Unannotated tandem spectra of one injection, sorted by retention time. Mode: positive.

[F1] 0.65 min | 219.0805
90.0544 9, 95.0486 6, 116.0532 51, 124.0685 5, 128.0233 7, 130.0829 6, 153.9400 5, 174.0693 7, 176.0385 6, 190.0622 5, 194.0302 5, 202.0492 20, 202.1009 11, 219.0806 100

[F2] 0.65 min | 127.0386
84.9597 46, 97.0311 22, 106.0206 10, 110.0652 11, 111.0649 10, 115.0267 15, 116.9701 10, 127.0406 100

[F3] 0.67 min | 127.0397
84.0803 8, 84.9598 53, 108.0440 7, 110.0575 6, 115.0285 11, 127.0399 100

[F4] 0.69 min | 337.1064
81.0337 5, 137.9908 7, 150.0550 5, 172.0015 7, 173.0443 5, 197.0267 5, 226.9673 6, 241.0718 6, 245.0603 14, 269.0107 9, 291.9758 11, 334.9087 4, 335.1249 6, 337.1030 100

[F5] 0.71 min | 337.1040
126.0159 14, 143.0040 9, 160.0773 9, 162.0920 11, 207.0817 17, 226.0834 14, 254.0931 15, 256.9161 9, 290.8777 12, 317.0292 11, 318.0558 11, 330.0895 10, 335.1499 17, 337.1068 100

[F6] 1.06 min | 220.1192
90.0555 13, 98.0216 7, 99.0190 7, 100.0373 8, 113.0600 9, 142.0862 6, 176.1115 8, 191.0044 10, 192.0207 6, 199.9345 8, 202.1170 16, 214.9755 7, 218.1522 7, 220.1217 100

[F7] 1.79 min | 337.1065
169.0853 6, 230.9015 6, 260.9587 7, 263.1109 12, 279.0365 10, 279.0723 4, 295.8650 5, 300.0768 13, 324.9727 7, 335.0948 16, 335.2176 5, 337.1067 100

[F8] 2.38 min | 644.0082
106.0908 11, 204.0924 8, 238.9261 14, 272.0132 10, 284.2939 12, 297.0170 12, 350.7805 7, 410.9383 16, 476.9513 7, 477.4805 8, 510.9179 5, 543.0861 5, 641.9623 8, 644.0163 100

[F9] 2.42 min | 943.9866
322.0777 7, 365.1061 13, 376.8978 17, 461.9949 11, 623.0794 7, 637.2428 12, 657.9202 8, 665.8234 7, 701.9396 11, 736.7766 9, 740.2316 9, 777.3681 9, 911.8250 8, 943.9871 100

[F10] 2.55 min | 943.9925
222.0826 10, 351.3704 12, 427.0280 7, 441.8587 12, 516.1956 8, 572.5611 6, 593.6870 7, 686.8973 7, 732.4421 11, 745.8543 7, 766.8457 7, 802.8670 9, 836.8868 7, 943.9967 100

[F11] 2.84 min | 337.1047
127.0441 7, 136.0619 11, 195.9831 4, 203.1777 4, 221.0337 6, 225.0061 6, 246.0524 7, 259.9641 4, 275.0406 5, 288.9972 4, 302.0811 10, 318.9990 6, 335.2041 7, 337.1040 100

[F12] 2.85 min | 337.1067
148.0031 6, 208.9623 9, 209.0645 5, 221.0286 5, 244.9492 7, 261.9451 4, 263.0006 5, 279.0438 6, 281.1392 6, 285.9941 5, 305.0894 6, 308.8797 5, 309.0173 5, 337.1032 100

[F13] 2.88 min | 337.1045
84.9579 8, 117.0734 9, 119.0508 6, 139.1818 7, 150.9820 5, 174.9915 8, 190.9987 5, 214.9975 6, 224.0508 10, 258.9583 7, 262.9644 5, 318.1010 8, 337.1039 100

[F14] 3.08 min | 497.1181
97.0268 17, 105.9238 12, 136.0623 100, 137.0656 12, 152.0568 13, 159.0573 14, 176.0342 13, 181.0705 11, 293.0968 19, 348.0712 15, 349.0759 15, 428.0423 69, 429.0264 16, 464.1335 21

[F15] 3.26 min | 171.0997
80.0592 5, 111.0808 15, 125.0960 8, 125.9864 8, 143.9927 10, 150.0097 16, 152.0715 9, 155.1049 9, 165.0060 12, 171.0982 100

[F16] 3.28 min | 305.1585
86.0766 5, 125.0476 5, 157.0914 5, 183.0008 5, 186.1159 8, 187.1038 5, 188.1482 5, 201.1205 6, 232.2946 7, 246.0016 5, 260.9902 5, 275.9722 6, 289.0776 5, 305.1571 100

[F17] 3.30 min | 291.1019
86.0070 10, 102.0400 13, 113.0556 19, 145.0287 21, 156.0466 48, 184.0413 16, 188.0735 10, 188.0965 24, 200.0380 18, 208.0412 12, 230.0184 11, 230.0667 12, 272.0638 12, 291.0990 100

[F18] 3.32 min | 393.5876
84.0823 10, 136.0606 100, 137.0636 8, 172.0863 9, 198.0719 10, 267.0625 9, 277.2618 7, 279.1530 8, 341.1269 7, 348.0706 64, 349.0715 13, 359.1396 8, 361.8087 8, 377.1446 12

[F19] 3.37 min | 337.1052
98.0575 7, 133.0378 7, 145.0742 7, 171.0839 10, 173.0829 11, 188.0703 12, 237.1008 8, 257.0380 7, 272.0795 8, 294.0229 10, 315.9933 7, 317.0747 7, 320.1281 7, 337.1064 100

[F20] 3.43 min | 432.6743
120.0767 8, 130.0540 17, 208.0829 8, 240.2128 8, 305.1309 13, 342.1449 9, 351.1795 8, 367.1357 11, 397.1607 15, 405.7448 8, 408.9882 9, 427.0123 12, 428.9354 11, 432.6745 100

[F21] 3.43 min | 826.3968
141.1033 20, 169.0984 34, 187.1074 35, 240.1344 25, 241.0800 37, 259.0901 29, 330.1318 56, 401.1617 50, 426.2383 41, 427.2462 14, 551.2267 13, 640.2960 100, 641.2966 31, 826.3860 50

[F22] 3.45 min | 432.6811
85.0481 10, 181.0780 9, 189.0422 9, 262.0361 10, 305.0334 12, 308.0770 11, 314.0970 11, 317.1231 11, 323.1050 10, 324.1295 9, 375.1551 10, 389.2169 10, 414.7309 10, 432.6755 100

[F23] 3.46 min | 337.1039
129.1030 10, 146.9561 7, 168.9430 8, 220.1115 10, 223.1450 10, 228.9442 9, 263.0045 7, 276.0157 8, 276.1952 8, 293.0552 8, 305.0303 7, 334.1890 7, 335.1231 8, 337.1013 100

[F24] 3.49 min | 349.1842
84.0457 7, 102.0537 7, 132.0100 8, 148.8284 6, 231.9055 9, 234.1197 8, 245.0502 10, 258.2906 8, 325.1721 7, 327.0547 11, 334.0946 8, 340.1885 8, 347.1365 8, 349.1829 100

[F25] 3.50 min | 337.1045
126.0553 8, 131.0028 8, 235.0060 9, 239.8637 11, 259.0252 10, 264.1379 8, 269.1192 7, 270.1972 7, 284.9906 7, 289.0380 12, 306.9018 8, 331.2143 7, 335.1310 10, 337.1058 100

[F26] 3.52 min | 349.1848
85.0120 9, 101.0620 8, 105.0317 9, 125.0606 11, 157.1117 7, 185.9758 8, 207.0519 12, 219.0867 7, 230.9857 8, 231.1877 9, 254.9287 10, 273.9873 8, 278.1776 9, 349.1826 100

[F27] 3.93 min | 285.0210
92.0489 10, 130.0170 12, 138.9158 8, 139.1143 8, 155.0047 7, 156.0105 100, 157.0133 7, 157.1086 7, 184.0796 7, 200.9969 7, 223.9664 7, 229.0391 8, 259.2962 10, 285.0237 88

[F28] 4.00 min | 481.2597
136.0623 16, 166.1035 15, 167.1028 11, 255.1554 12, 305.1708 15, 334.0825 13, 374.2160 11, 389.2417 15, 403.9240 13, 449.1707 17, 477.0547 12, 478.8835 14, 479.2672 24, 481.2621 100

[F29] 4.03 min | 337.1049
123.0196 7, 129.1041 11, 197.0850 7, 206.9541 5, 226.0853 5, 228.9844 6, 233.0409 7, 260.9737 6, 264.1280 5, 286.0905 9, 329.9640 5, 335.1148 7, 335.1734 8, 337.1077 100

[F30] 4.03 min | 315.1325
100.9740 11, 107.0446 10, 130.9996 11, 132.0101 13, 138.0681 14, 146.0627 20, 149.0108 20, 149.0608 61, 179.0377 15, 179.0565 11, 187.0533 11, 223.1147 11, 305.1561 11, 315.1319 100

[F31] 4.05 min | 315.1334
99.0782 20, 133.0596 16, 134.9438 14, 138.0940 20, 149.0569 29, 150.0633 18, 154.0531 15, 170.0786 22, 225.0350 17, 236.0324 19, 270.2009 13, 272.0681 22, 297.1139 19, 315.1364 100

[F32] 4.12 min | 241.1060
80.9513 11, 93.0570 11, 94.0483 11, 162.1115 7, 167.0240 8, 170.0828 13, 177.0584 11, 185.0266 8, 185.0676 6, 186.8255 11, 195.0467 10, 195.1180 9, 241.1067 100

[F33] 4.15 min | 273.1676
86.0943 6, 123.0551 6, 156.9399 6, 156.9848 8, 157.9888 6, 162.0224 10, 172.1115 6, 173.0074 6, 210.0600 6, 254.0781 7, 254.9511 7, 262.1313 8, 265.0977 7, 273.1698 100

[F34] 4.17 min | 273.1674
86.0961 6, 130.9945 9, 176.9818 9, 193.0050 9, 197.9779 9, 198.9872 9, 199.0118 9, 201.0035 7, 220.0600 9, 228.1106 11, 238.0070 8, 241.0926 9, 242.9972 15, 273.1680 100

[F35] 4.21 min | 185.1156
89.0367 7, 97.9704 8, 125.0207 5, 128.9857 9, 144.9896 5, 163.1131 7, 163.9644 6, 167.0272 12, 169.0862 7, 173.9861 10, 174.9724 10, 185.1159 100

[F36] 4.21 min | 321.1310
120.0801 5, 135.0772 5, 143.0302 6, 146.9888 7, 174.0311 9, 179.0317 5, 184.9982 7, 187.0386 6, 189.0297 8, 231.0713 6, 245.0032 6, 249.9955 7, 319.1928 5, 321.1320 100

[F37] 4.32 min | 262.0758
113.0589 57, 131.0028 12, 156.0459 14, 158.0250 16, 170.0826 90, 186.9833 16, 190.0506 15, 190.0969 12, 202.0505 51, 204.9998 12, 216.0671 26, 223.0306 12, 229.7770 11, 262.0748 100

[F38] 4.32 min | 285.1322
131.0003 4, 140.9986 3, 151.0090 3, 153.0237 3, 157.0201 4, 182.9506 2, 189.0269 4, 201.9473 3, 208.0869 3, 213.0251 2, 235.9965 3, 240.0688 5, 265.0124 2, 285.1314 100

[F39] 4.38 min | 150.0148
92.0107 15, 117.0117 14, 122.0193 9, 128.0213 14, 131.9885 8, 132.0060 20, 132.0976 9, 135.1035 13, 150.0157 100

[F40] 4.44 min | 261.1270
84.0444 4, 86.9909 3, 116.0524 3, 124.1118 3, 130.0475 4, 141.0740 7, 158.0662 4, 158.0988 17, 158.1176 9, 159.1061 5, 160.0965 3, 223.0489 4, 244.1009 10, 261.1294 100

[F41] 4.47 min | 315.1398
133.0655 42, 148.0024 5, 149.0592 27, 150.0584 6, 170.0231 10, 198.0071 6, 203.0252 5, 283.7593 7, 293.0222 6, 297.1273 9, 300.7651 5, 303.8050 6, 313.1287 6, 313.1630 100

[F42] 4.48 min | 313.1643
117.0682 11, 130.9944 13, 149.0589 58, 153.1203 13, 161.0382 13, 169.0111 22, 200.9589 13, 211.0225 15, 237.0469 11, 265.7136 18, 281.9772 12, 297.1299 18, 307.0898 13, 313.1650 100

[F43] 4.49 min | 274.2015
79.0526 21, 85.0266 100, 111.1062 33, 122.0325 24, 158.0312 21, 163.0747 20, 164.1081 21, 172.0758 24, 176.1116 37, 211.1039 31, 220.1638 41, 221.0274 27, 233.0386 30, 256.1179 20

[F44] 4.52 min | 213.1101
84.9603 20, 85.0632 7, 131.9270 7, 143.9981 14, 162.0136 14, 163.0708 8, 167.0113 5, 189.0301 6, 195.0984 5, 213.1097 100

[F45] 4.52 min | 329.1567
86.0994 6, 105.0355 4, 149.0601 24, 157.1389 4, 158.9926 4, 205.0396 4, 215.0032 4, 217.9895 4, 231.9292 4, 244.0180 4, 272.1031 5, 281.0850 6, 327.1709 6, 329.1591 100

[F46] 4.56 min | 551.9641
86.0956 17, 159.0913 100, 166.0595 26, 179.0508 12, 237.1362 32, 245.0942 38, 262.1196 36, 330.1939 10, 427.2332 11, 500.2802 10, 526.9551 22, 527.2903 14, 530.2028 11, 546.2795 11

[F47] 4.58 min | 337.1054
81.0710 6, 133.0845 6, 149.0163 11, 200.1024 6, 219.0167 6, 227.0521 6, 238.0213 6, 239.9909 8, 247.0466 6, 256.0040 7, 305.1559 8, 317.1604 8, 329.6850 6, 337.1074 100

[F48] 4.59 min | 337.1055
171.0963 7, 181.0847 8, 199.0891 14, 206.9932 9, 234.0677 9, 238.0370 7, 239.0419 7, 247.0451 8, 256.0706 10, 275.1754 8, 278.9753 8, 329.1066 9, 335.1395 7, 337.1039 100

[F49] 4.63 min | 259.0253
112.0731 41, 128.9841 43, 131.0025 32, 149.0133 62, 165.1265 41, 166.0680 38, 167.0235 55, 170.0811 62, 173.9780 36, 184.9909 78, 202.9978 91, 217.0576 46, 251.7765 47, 259.0258 100

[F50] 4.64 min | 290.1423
119.0904 7, 121.0999 7, 132.0114 17, 135.0801 6, 154.1227 8, 167.0558 6, 169.0697 10, 191.1900 7, 201.0425 7, 214.9900 8, 231.0617 7, 258.1196 17, 273.1154 11, 290.1436 100

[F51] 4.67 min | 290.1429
131.0074 11, 146.9966 10, 170.9222 10, 176.0039 9, 182.0308 10, 213.1146 12, 229.0759 10, 233.9791 10, 242.0564 13, 243.0219 20, 251.0440 12, 273.1109 18, 288.1209 11, 290.1436 100

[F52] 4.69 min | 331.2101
115.0350 4, 131.0052 5, 135.0031 5, 149.0596 7, 184.9961 4, 197.1086 4, 220.9948 5, 236.0139 4, 248.0097 4, 249.2144 6, 253.0606 6, 297.0588 5, 329.1985 14, 331.2107 100

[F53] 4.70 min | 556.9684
120.0793 30, 142.0625 32, 159.0906 100, 166.0679 30, 170.0634 25, 187.0863 27, 217.0999 25, 220.1029 23, 237.1379 82, 247.1344 27, 276.1343 47, 350.2147 23, 488.2527 22, 493.1757 22

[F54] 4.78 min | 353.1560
145.0552 8, 155.0656 9, 173.0500 12, 194.1192 11, 202.1148 11, 220.9962 8, 225.0345 9, 248.9963 12, 265.0981 10, 282.0059 9, 316.1085 8, 323.0746 10, 329.0522 9, 353.1564 100

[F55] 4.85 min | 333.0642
105.0340 21, 109.0195 8, 110.0320 9, 120.0985 12, 149.0584 11, 155.0725 10, 187.1305 7, 222.0293 9, 253.0602 8, 270.0157 13, 311.0211 9, 315.0576 8, 331.2130 17, 333.0625 100

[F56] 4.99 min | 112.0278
84.0142 8, 90.0153 9, 93.0211 16, 97.0040 6, 97.0317 9, 98.0242 7, 102.0273 8, 112.0294 100

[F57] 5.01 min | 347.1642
76.0216 10, 183.0614 13, 205.0643 13, 212.1131 17, 214.0672 10, 244.1321 13, 244.1575 25, 292.9767 11, 313.0065 20, 317.0364 10, 318.0079 10, 343.6740 10, 345.1707 16, 347.1609 100

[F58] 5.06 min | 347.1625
184.1291 9, 186.1486 16, 202.0627 8, 203.1044 8, 210.9813 8, 212.1071 20, 239.0486 9, 244.1425 16, 250.0340 8, 250.9327 8, 255.0921 8, 256.9505 11, 267.0035 9, 347.1620 100

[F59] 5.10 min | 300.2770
105.0457 10, 123.1168 24, 135.0734 9, 140.1462 33, 163.0272 14, 199.0423 12, 209.1544 9, 216.1479 10, 249.0005 10, 251.0267 14, 259.1633 10, 264.0621 9, 279.1125 10, 300.2795 100

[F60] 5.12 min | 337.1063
162.0213 8, 228.0556 8, 232.0037 6, 246.1011 6, 248.1607 8, 267.0644 6, 281.1959 7, 285.9758 8, 289.2385 8, 301.1808 8, 318.1605 7, 333.8603 8, 335.1764 7, 337.1035 100

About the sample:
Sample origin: Mus musculus
Instrument: Bruker impact HD (Q-TOF)
Sample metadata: material: fetal liver; time: embryonic day 17.5
Project: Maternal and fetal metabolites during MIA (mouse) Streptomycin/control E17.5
